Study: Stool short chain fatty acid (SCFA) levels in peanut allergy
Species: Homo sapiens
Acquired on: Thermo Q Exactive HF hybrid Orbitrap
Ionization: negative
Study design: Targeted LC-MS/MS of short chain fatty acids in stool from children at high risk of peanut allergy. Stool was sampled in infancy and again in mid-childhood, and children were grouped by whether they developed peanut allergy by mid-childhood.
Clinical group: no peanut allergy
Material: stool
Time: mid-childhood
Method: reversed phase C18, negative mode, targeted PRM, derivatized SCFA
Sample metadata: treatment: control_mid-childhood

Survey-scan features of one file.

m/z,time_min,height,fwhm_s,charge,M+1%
465.101,10.38,7.6e3,25,-,-
255.160,10.38,7.1e3,11,-,-
377.140,10.38,9.0e3,22,-,-
243.955,10.38,5.9e3,5,-,-
174.914,10.38,1.4e4,6,-,-
379.079,10.38,1.1e4,3,-,-
180.929,10.38,8.2e3,11,-,-
180.899,10.38,8.0e3,33,-,-
285.207,10.38,7.2e3,4,-,-
342.872,10.38,6.9e3,13,-,-
199.133,10.38,6.2e3,9,-,-
209.920,10.38,6.0e3,4,-,-
459.884,10.39,7.5e3,10,-,-
273.134,10.39,6.5e3,2,-,-
320.903,10.39,9.1e3,77,-,-
430.860,10.39,7.6e3,42,-,-
288.914,10.39,6.7e3,4,-,-
253.955,10.40,9.5e3,62,-,-
316.896,10.40,8.2e3,3,-,-
369.905,10.40,7.1e3,9,-,-
305.917,10.40,6.7e3,15,-,-
271.191,10.41,7.1e3,4,-,-
325.900,10.41,6.1e3,9,-,-
162.892,10.41,5.9e3,1,-,-
184.895,10.41,6.4e3,8,-,-
339.908,10.42,8.0e3,6,-,-
274.885,10.42,7.2e3,32,-,-
257.139,10.43,7.8e3,16,-,-
411.893,10.43,6.2e3,4,-,-
277.184,10.43,9.3e3,28,-,-
265.142,10.43,8.8e3,3,-,-
385.938,10.43,6.6e3,7,-,-
277.906,10.43,6.3e3,5,-,-
299.186,10.44,2.4e4,7,-,-
385.169,10.44,2.2e4,7,-,-
325.289,10.44,1.5e4,5,-,-
174.996,10.44,1.4e4,5,-,-
283.155,10.44,1.1e4,4,-,-
313.175,10.44,8.4e3,13,-,-
356.198,10.44,6.9e3,4,-,-
208.072,10.44,6.5e3,9,-,-
159.938,10.44,6.3e3,14,-,-
336.855,10.44,6.1e3,9,-,-
319.889,10.44,6.1e3,5,-,-
255.105,10.44,5.9e3,4,-,-
286.969,10.44,5.9e3,8,-,-
351.217,10.44,9.6e3,4,-,-
325.077,10.44,9.1e3,3,-,-
297.059,10.44,6.5e3,2,-,-
221.081,10.45,1.7e4,5,-,-
216.853,10.45,6.0e3,6,-,-
181.016,10.45,9.0e3,21,-,-
235.990,10.45,7.1e3,13,-,-
256.846,10.45,7.1e3,18,-,-
181.931,10.45,6.4e3,5,-,-
200.997,10.45,6.2e3,3,-,-
254.905,10.45,6.0e3,10,-,-
334.120,10.46,1.6e4,4,-,-
397.222,10.46,9.4e3,3,-,-
447.126,10.46,9.1e3,3,-,-
213.014,10.46,1.2e4,14,-,-
283.118,10.47,7.3e3,4,-,-
309.856,10.48,6.3e3,13,-,-
314.923,10.48,6.2e3,3,-,-
290.903,10.48,6.2e3,7,-,-
320.871,10.48,6.1e3,3,-,-
370.141,10.49,9.5e3,18,-,-
299.128,10.49,1.5e4,3,-,-
323.150,10.49,7.9e3,6,-,-
219.949,10.49,7.2e3,9,-,-
178.814,10.49,6.0e3,3,-,-
455.105,10.50,7.0e3,4,-,-
488.080,10.50,7.2e3,5,-,-
329.233,10.50,6.9e3,9,-,-
286.908,10.50,6.5e3,23,-,-
461.122,10.51,1.3e4,7,-,-
327.217,10.51,9.9e3,3,-,-
398.886,10.51,8.2e3,12,-,-
349.165,10.51,7.7e3,2,-,-
383.106,10.51,7.4e3,8,-,-
437.125,10.51,6.4e3,3,-,-
314.167,10.51,8.6e3,3,-,-
463.138,10.51,6.9e3,3,-,-
215.009,10.52,1.7e4,4,-,-
279.106,10.52,7.2e3,4,-,-
444.890,10.53,7.8e3,30,-,-
343.185,10.53,7.2e3,4,-,-
407.187,10.53,6.8e3,17,-,-
186.113,10.53,6.4e3,3,-,-
398.125,10.53,1.9e4,3,-,-
399.137,10.53,8.5e3,4,-,-
413.073,10.53,8.1e3,4,-,-
239.128,10.53,7.6e3,9,-,-
257.175,10.53,7.3e3,12,-,-
385.938,10.53,7.0e3,13,-,-
476.080,10.53,6.7e3,3,-,-
181.931,10.53,6.6e3,4,-,-
219.862,10.53,6.5e3,5,-,-
439.093,10.54,1.4e4,3,-,-
215.164,10.54,1.2e4,4,-,-
453.065,10.54,8.2e3,3,-,-
201.076,10.54,6.5e3,9,-,-
488.117,10.54,8.3e3,19,-,-
325.900,10.54,6.2e3,6,-,-
327.154,10.55,8.2e3,7,-,-
345.170,10.55,6.7e3,2,-,-
337.202,10.55,6.0e3,3,-,-
496.320,10.55,1.4e4,12,-,-
267.106,10.55,1.3e4,24,-,-
174.001,10.55,6.5e3,2,-,-
315.833,10.55,6.5e3,12,-,-
174.914,10.56,1.5e4,22,-,-
369.174,10.56,1.4e4,13,-,-
288.914,10.56,6.4e3,5,-,-
342.872,10.56,7.1e3,5,-,-
458.861,10.57,6.4e3,2,-,-
174.997,10.57,1.1e4,5,-,-
400.909,10.57,7.9e3,28,-,-
337.184,10.58,5.9e3,5,-,-
369.156,10.59,6.8e3,3,-,-
453.285,10.59,1.4e4,2,-,-
413.058,10.59,8.4e3,5,-,-
162.911,10.59,7.2e3,8,-,-
487.063,10.59,6.9e3,2,-,-
392.869,10.59,6.9e3,4,-,-
336.855,10.59,6.7e3,14,-,-
184.894,10.59,6.6e3,2,-,-
372.175,10.59,2.1e4,4,-,-
270.088,10.59,2.0e4,3,-,-
419.075,10.59,1.8e4,4,-,-
341.059,10.59,1.4e4,5,-,-
368.078,10.59,1.1e4,4,-,-
203.055,10.59,1.0e4,7,-,-
388.878,10.59,7.7e3,38,-,-
284.100,10.59,6.1e3,3,-,-
305.118,10.60,1.5e4,3,-,-
296.186,10.60,7.6e3,3,-,-
312.135,10.61,1.7e4,13,-,-
285.107,10.61,9.2e3,4,-,-
366.874,10.61,8.8e3,44,-,-
263.889,10.61,7.6e3,19,-,-
377.272,10.61,6.4e3,4,-,-
297.047,10.61,1.7e4,3,-,-
290.197,10.61,1.4e4,8,-,-
213.014,10.62,1.3e4,14,-,-
315.057,10.62,1.8e4,3,-,-
297.116,10.62,8.0e3,11,-,-
223.901,10.62,7.7e3,10,-,-
168.919,10.62,7.0e3,8,-,-
398.226,10.62,6.5e3,2,-,-
351.217,10.63,9.1e3,5,-,-
259.118,10.63,6.2e3,3,-,-
329.233,10.63,9.4e3,7,-,-
287.222,10.63,7.5e3,3,-,-
279.106,10.63,6.7e3,3,-,-
252.883,10.63,6.1e3,9,-,-
228.993,10.63,6.1e3,6,-,-
339.181,10.64,2.0e4,4,-,-
283.155,10.64,1.3e4,6,-,-
324.172,10.64,7.2e3,2,-,-
320.870,10.64,5.9e3,4,-,-
398.121,10.64,8.2e3,2,-,-
209.935,10.64,7.4e3,7,-,-
371.102,10.65,1.9e4,3,-,-
443.102,10.65,1.3e4,4,-,-
379.119,10.65,1.1e4,9,-,-
181.015,10.65,8.2e3,9,-,-
331.154,10.65,6.1e3,2,-,-
151.039,10.65,6.1e3,12,-,-
262.119,10.65,1.5e4,3,-,-
439.090,10.65,8.2e3,3,-,-
159.981,10.65,7.4e3,4,-,-
360.857,10.65,7.3e3,27,-,-
409.132,10.66,1.1e4,3,-,-
259.816,10.66,7.1e3,2,-,-
345.147,10.66,6.5e3,4,-,-
261.188,10.67,1.8e4,3,-,-
325.287,10.67,1.4e4,7,-,-
174.996,10.67,1.4e4,7,-,-
445.144,10.67,8.0e3,3,-,-
235.990,10.67,7.4e3,19,-,-
265.030,10.67,6.3e3,2,-,-
488.117,10.67,6.1e3,4,-,-
255.033,10.68,7.5e3,25,-,-
363.869,10.68,6.0e3,11,-,-
343.185,10.68,1.1e4,10,-,-
399.137,10.68,9.1e3,12,-,-
248.909,10.68,7.9e3,31,-,-
169.049,10.68,6.0e3,2,-,-
218.056,10.70,7.3e3,3,-,-
252.883,10.70,6.5e3,2,-,-
209.920,10.70,6.4e3,5,-,-
210.063,10.70,6.0e3,2,-,-
343.174,10.70,2.4e4,17,-,-
342.872,10.70,6.0e3,5,-,-
357.155,10.71,1.5e4,5,-,-
459.884,10.71,7.2e3,6,-,-
255.151,10.71,1.0e4,3,-,-
367.146,10.71,9.9e3,17,-,-
485.069,10.71,7.0e3,10,-,-
